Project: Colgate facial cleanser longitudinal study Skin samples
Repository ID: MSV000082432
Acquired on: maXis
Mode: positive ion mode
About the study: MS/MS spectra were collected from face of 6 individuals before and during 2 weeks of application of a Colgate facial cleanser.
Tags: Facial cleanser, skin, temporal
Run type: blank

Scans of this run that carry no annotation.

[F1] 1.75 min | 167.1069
mz;relative abundance
95.087;3113
102.978;969
105.034;3011
151.091;2143
167.110;9999

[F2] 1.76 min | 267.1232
mz;relative abundance
110.097;2319
113.064;452
131.043;1687
133.089;1988
155.071;1506
171.120;1265
189.039;2198
191.115;994
205.060;2259
234.911;1416
239.096;2108
246.023;994
249.151;1295
267.122;9999

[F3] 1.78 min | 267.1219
mz;relative abundance
85.066;517
129.129;948
137.095;1078
141.057;1875
152.110;625
162.094;1315
195.000;1315
202.999;970
205.123;1034
218.093;1207
227.089;754
239.054;453
245.912;862
250.102;991
265.151;1961
267.124;9999

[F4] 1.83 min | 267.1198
mz;relative abundance
89.059;1730
95.085;1196
97.029;1119
99.045;1603
109.096;1628
115.073;1806
119.085;1171
171.102;1018
179.112;1374
183.102;1018
189.088;763
217.191;1349
232.133;1119
233.079;1069
233.222;814
249.124;840
251.199;1323
251.235;1171
255.975;1553
265.131;1297
267.118;9999

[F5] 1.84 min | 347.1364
mz;relative abundance
91.051;942
153.053;816
153.173;858
156.065;886
161.058;816
164.081;1083
175.011;506
175.069;703
185.080;9999
193.049;1167
208.080;548
231.035;619
275.109;619
285.096;647
285.120;1196
331.274;408

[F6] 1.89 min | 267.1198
mz;relative abundance
81.073;1538
134.098;1538
166.120;2339
185.080;1999
199.065;1200
207.143;1570
224.980;1293
231.139;1723
233.232;1692
249.147;431
251.128;1354
265.123;984
267.117;9999

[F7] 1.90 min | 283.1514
mz;relative abundance
100.119;1391
111.042;2168
125.057;3884
131.086;1748
167.111;842
197.080;1715
213.116;1197
223.092;2881
224.095;356
237.220;1489
241.026;1133
241.146;679
247.239;1294
260.007;2654
265.023;2071
265.252;1942
267.154;1230
283.150;9999

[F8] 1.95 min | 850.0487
mz;relative abundance
175.986;699
194.003;410
245.938;522
247.042;514
271.928;434
318.931;562
389.933;458
389.982;514
431.946;410
436.944;450
469.956;538
475.069;418
480.016;683
501.154;771
523.957;940
525.943;434
543.984;659
557.243;434
563.967;859
584.959;474
675.977;1180
676.012;1133
678.981;410
808.002;9999
809.006;1711
850.046;5668

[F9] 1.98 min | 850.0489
mz;relative abundance
221.040;453
221.945;453
227.932;440
237.956;413
245.948;500
257.047;447
258.959;453
266.920;433
319.945;853
320.921;547
330.997;520
350.983;507
359.015;700
411.957;427
451.948;433
575.243;427
628.734;493
675.979;1080
676.012;666
808.000;9999
809.002;2627

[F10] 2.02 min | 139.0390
mz;relative abundance
95.048;1543
111.972;998
139.040;9999

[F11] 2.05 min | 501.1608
mz;relative abundance
169.044;629
176.099;605
181.049;712
184.875;130
185.077;534
187.077;320
209.120;332
247.055;569
271.095;1981
275.072;403
283.150;1601
298.135;415
300.151;380
304.108;237
311.081;617
341.101;688
355.103;486
411.133;771
486.136;700
499.136;415
501.163;9999

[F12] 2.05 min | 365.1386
mz;relative abundance
167.071;1719
170.054;1766
182.043;1169
185.082;1289
191.103;1312
211.032;1312
211.100;1074
295.055;2148
307.077;1098
312.145;1193
313.201;1360
327.144;907
329.149;1241
345.094;931
345.132;1026
347.115;1026
363.143;1599
363.224;668
363.288;1312
365.139;9999

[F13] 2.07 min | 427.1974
mz;relative abundance
119.083;460
157.107;517
170.105;460
175.078;1050
188.121;460
191.101;444
199.115;719
213.103;468
223.089;606
233.076;501
235.140;509
247.128;1099
254.023;662
265.145;9999
266.149;1171
267.144;622
275.073;477
382.179;477
425.279;646

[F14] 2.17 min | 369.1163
mz;relative abundance
111.081;804
124.084;759
161.059;1086
167.069;3364
168.956;699
171.101;818
172.904;298
184.074;506
187.135;506
189.133;729
197.117;729
199.064;848
207.072;1071
212.998;298
223.058;565
224.074;655
233.820;238
291.189;699
315.115;655
315.239;893
335.120;744
349.140;655
364.941;669
367.136;788
367.168;908
369.119;9999

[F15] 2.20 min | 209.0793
mz;relative abundance
113.107;2286
121.967;1889
124.121;1677
149.095;2683
166.066;1708
177.051;1555
178.019;975
192.125;1799
194.049;549
209.078;9999

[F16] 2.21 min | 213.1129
mz;relative abundance
107.050;4877
115.073;2976
153.095;1999
154.080;3269
163.068;3318
164.075;1219
167.067;9999
167.147;1366
195.104;3269

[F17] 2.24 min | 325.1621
mz;relative abundance
107.080;1658
128.990;2184
149.061;1131
161.131;1815
183.112;2527
193.002;1184
197.120;1000
215.182;1632
216.791;289
219.063;1500
221.159;1368
223.097;1263
233.093;1210
244.098;1027
249.114;1053
250.113;1289
255.079;1263
261.066;973
264.973;1158
265.107;474
265.139;973
265.249;1027
266.113;1236
267.120;2026
285.282;1578
290.174;868
291.214;1316
304.094;1158
307.157;1763
323.113;1263
323.146;2420
325.161;9999

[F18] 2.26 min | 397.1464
mz;relative abundance
95.081;1647
135.085;3452
167.066;3137
168.070;1529
173.076;1921
175.069;2470
181.079;431
195.061;3921
197.121;3332
209.074;2118
227.121;2510
233.993;1568
234.090;2942
252.120;2431
257.053;1843
268.087;2079
283.115;1882
290.132;1529
295.211;1843
303.066;2666
311.026;1921
315.297;1059
337.099;1294
338.096;1177
345.140;1921
347.077;1686
354.100;1999
356.951;1177
363.149;3725
377.164;1726
380.170;1882
395.211;1882
397.142;9999

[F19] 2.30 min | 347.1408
mz;relative abundance
124.049;664
125.061;868
153.066;756
169.126;1031
175.042;695
175.072;807
182.057;705
185.081;9999
186.089;2226
187.106;735
207.053;940
209.107;1022
211.073;5707
212.084;1103
215.102;654
219.055;654
224.085;929
225.092;1031
226.087;828
233.094;1246
243.109;695
253.081;1889
256.073;766
257.091;1093
265.128;1164
267.098;1675
269.113;1705
275.108;623
291.057;889
293.114;1461
293.196;735
295.158;725
303.085;1440
311.127;3708
312.132;1103
347.137;1072

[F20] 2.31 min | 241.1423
mz;relative abundance
86.041;249
108.051;1222
113.057;905
138.102;814
139.105;1561
140.077;1380
143.105;1991
153.094;1018
163.110;1651
180.798;769
184.161;453
189.124;543
191.019;1108
195.100;1177
195.124;1583
205.187;1018
212.090;792
221.072;1855
223.141;1471
223.204;837
225.110;905
228.003;362
241.146;9999

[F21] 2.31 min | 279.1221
mz;relative abundance
97.060;2929
97.099;860
104.110;1465
106.064;2134
150.067;2007
153.089;1210
164.076;764
167.102;1592
175.108;1496
205.097;1783
207.139;1592
217.134;1274
219.067;955
220.090;1210
251.120;2102
262.118;1625
263.113;1625
277.147;1752
277.222;2102
279.122;9999

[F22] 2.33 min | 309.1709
mz;relative abundance
111.042;4589
125.070;4917
131.088;4426
149.057;3769
161.059;4099
161.094;5082
166.076;4509
172.951;4179
175.078;9999
181.198;2788
189.129;3115
193.084;5410
209.125;2868
211.076;3935
213.185;6147
225.051;8031
228.046;1968
229.233;1311
237.149;4589
239.088;4672
247.135;2951
269.028;2295
269.114;2295
273.189;3935
275.164;5654
291.201;3442
292.164;3935
293.089;2622
293.137;4016
293.178;3935
307.146;9589
309.171;6557

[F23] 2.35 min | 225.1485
mz;relative abundance
123.115;4743
133.101;2688
140.999;2649
147.079;2610
149.095;1699
151.069;1423
177.057;2134
179.037;2134
179.076;3200
181.051;2134
185.003;2372
189.080;632
189.129;3083
192.068;435
194.051;3833
200.996;2134
207.066;2015
207.142;5927
207.220;435
208.141;2253
208.171;2451
209.087;2095
225.151;9999

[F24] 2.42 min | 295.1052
mz;relative abundance
87.039;1533
93.068;1687
103.041;1595
115.045;2208
115.073;1503
133.050;9999
135.044;2270
146.054;2055
152.066;1166
165.121;1166
166.060;1717
167.076;2270
169.050;1656
187.082;2761
187.147;1687
205.079;1135
212.176;1565
213.186;2208
219.200;1932
229.069;2362
229.104;2025
230.059;1993
237.213;1748
241.073;3496
241.190;1442
251.200;2331
253.085;1380
259.124;2025
261.106;1687
267.061;1810
276.128;951
277.091;3252
278.208;1288
279.138;1871
279.202;2055
293.126;1411

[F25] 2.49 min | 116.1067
mz;relative abundance
93.039;1528
116.108;9999

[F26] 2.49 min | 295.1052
mz;relative abundance
97.030;1503
99.044;981
115.037;7232
133.049;9999
133.097;1133
134.052;1198
141.053;1308
149.095;1503
149.136;1459
153.094;959
157.064;1459
167.083;1177
167.144;1351
173.066;1678
183.979;1416
187.065;1177
191.067;1220
191.105;1046
200.114;1242
206.078;1067
209.091;2091
209.122;1046
215.066;1002
215.107;3486
233.103;1198
237.112;981
244.161;1373
251.102;1351
253.125;981
259.151;1481
264.112;1177
277.088;4422
279.147;1133
293.099;2091
293.133;2113
293.208;1308

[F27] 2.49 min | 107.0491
mz;relative abundance
107.049;9999
107.085;3093
107.250;451

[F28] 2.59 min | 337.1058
mz;relative abundance
120.081;652
167.072;356
171.063;424
179.074;568
180.088;381
184.969;330
188.113;534
195.096;458
210.113;424
221.082;458
223.096;364
250.272;170
253.150;593
270.082;364
271.051;263
277.081;229
281.145;322
291.162;542
295.080;356
295.117;441
303.081;119
317.161;356
319.151;381
320.168;644
320.210;330
334.241;195
335.107;576
335.182;356
337.107;9999

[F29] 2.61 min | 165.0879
mz;relative abundance
91.052;1323
135.060;3293
165.091;9999

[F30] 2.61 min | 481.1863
mz;relative abundance
137.058;9999
153.021;2424
161.060;2359
163.073;3484
177.057;1385
183.072;1233
205.088;1341
225.115;1299
237.149;1385
251.075;2273
253.093;1407
254.143;1839
255.072;1904
265.090;2077
265.116;1753
267.158;6254
268.158;1645
283.096;1817
285.113;2446
295.108;2142
297.114;4760
309.111;1385
315.040;2315
315.122;8378
316.131;5151
317.144;1732
319.120;1970
327.123;3225
337.110;1299
367.144;1428
397.160;1450
421.155;1363
434.176;2013
463.183;2641
479.166;1450
481.187;2121
